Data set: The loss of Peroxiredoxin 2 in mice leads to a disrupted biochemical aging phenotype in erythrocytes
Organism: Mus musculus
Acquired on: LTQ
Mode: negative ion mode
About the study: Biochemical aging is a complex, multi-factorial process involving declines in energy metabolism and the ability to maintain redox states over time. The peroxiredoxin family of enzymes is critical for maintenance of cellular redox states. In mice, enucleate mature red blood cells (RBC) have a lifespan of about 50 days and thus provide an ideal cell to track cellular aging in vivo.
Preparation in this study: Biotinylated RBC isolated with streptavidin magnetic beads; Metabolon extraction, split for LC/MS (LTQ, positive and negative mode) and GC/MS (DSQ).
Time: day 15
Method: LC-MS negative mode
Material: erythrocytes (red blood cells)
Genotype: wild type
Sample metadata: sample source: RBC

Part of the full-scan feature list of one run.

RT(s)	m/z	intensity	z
386	414.0	1.1e3	-
386	609.0	9.7e2	-
387	331.4	2.6e3	-
387	202.2	2.6e3	-
387	356.3	2.2e3	-
387	502.5	1.8e3	-
387	396.4	1.6e3	-
387	344.9	1.6e3	-
387	494.7	9.4e2	-
387	245.5	3.9e3	-
387	455.9	1.3e3	-
387	432.4	1.0e3	-
387	410.4	1.0e3	-
387	419.9	9.9e2	-
387	691.9	9.5e2	-
387	415.4	1.5e3	-
387	590.5	1.3e3	-
387	622.5	1.2e3	-
387	548.8	1.1e3	-
387	517.9	9.6e2	-
388	396.8	1.8e3	-
388	485.5	1.4e3	-
388	356.9	2.4e3	-
388	459.8	1.8e3	-
388	289.0	1.2e3	-
388	399.1	1.1e3	-
388	472.8	1.1e3	-
388	479.4	1.1e3	-
388	290.1	1.1e3	-
388	370.9	9.9e2	-
388	523.6	9.7e2	-
389	312.5	2.8e3	-
389	272.9	2.8e3	-
389	220.3	2.5e3	-
389	221.2	2.1e3	-
389	498.0	1.5e3	-
389	362.2	1.5e3	-
389	325.1	1.4e3	-
389	490.8	1.2e3	-
389	476.7	1.0e3	-
389	355.2	9.6e2	-
389	631.8	9.5e2	-
389	288.4	1.7e3	-
389	312.1	1.6e3	-
389	509.7	1.5e3	-
389	375.2	1.4e3	-
389	503.7	1.4e3	-
389	441.4	1.4e3	-
389	558.8	9.7e2	-
390	286.5	6.6e3	-
390	315.8	3.6e3	-
390	260.0	2.8e3	-
390	247.0	2.7e3	-
390	295.2	2.1e3	-
390	452.7	1.3e3	-
390	793.5	1.1e3	-
390	498.4	9.8e2	-
390	405.6	9.6e2	-
390	316.7	9.7e3	-
390	364.2	8.6e3	1
390	195.1	6.5e3	-
390	132.2	5.8e3	-
390	363.1	3.2e3	-
390	313.3	2.0e3	-
390	275.7	1.5e3	-
390	623.5	1.1e3	-
390	262.3	1.1e3	-
390	456.7	1.1e3	-
390	577.0	1.1e3	-
390	336.5	9.9e2	-
391	301.1	3.7e3	-
391	265.1	3.1e3	-
391	460.8	2.7e3	-
391	287.6	2.6e3	-
391	332.5	2.1e3	-
391	408.4	1.5e3	-
391	647.1	1.2e3	-
391	359.9	1.1e3	-
391	450.4	1.1e3	-
391	611.4	9.7e2	-
391	120.3	6.2e3	-
391	274.1	3.1e3	-
391	412.6	1.7e3	-
391	480.6	1.3e3	-
391	417.7	1.1e3	-
391	727.7	1.0e3	-
391	368.4	9.5e2	-
391	413.7	9.4e2	-
391	419.4	9.4e2	-
391	189.3	1.3e4	-
391	194.3	4.8e3	-
391	236.3	1.6e3	-
391	348.5	1.5e3	-
391	366.3	1.1e3	-
391	485.9	1.1e3	-
391	276.0	1.0e3	-
391	307.2	1.0e3	-
391	423.1	1.0e3	-
392	287.3	3.2e3	-
392	432.5	9.8e2	-
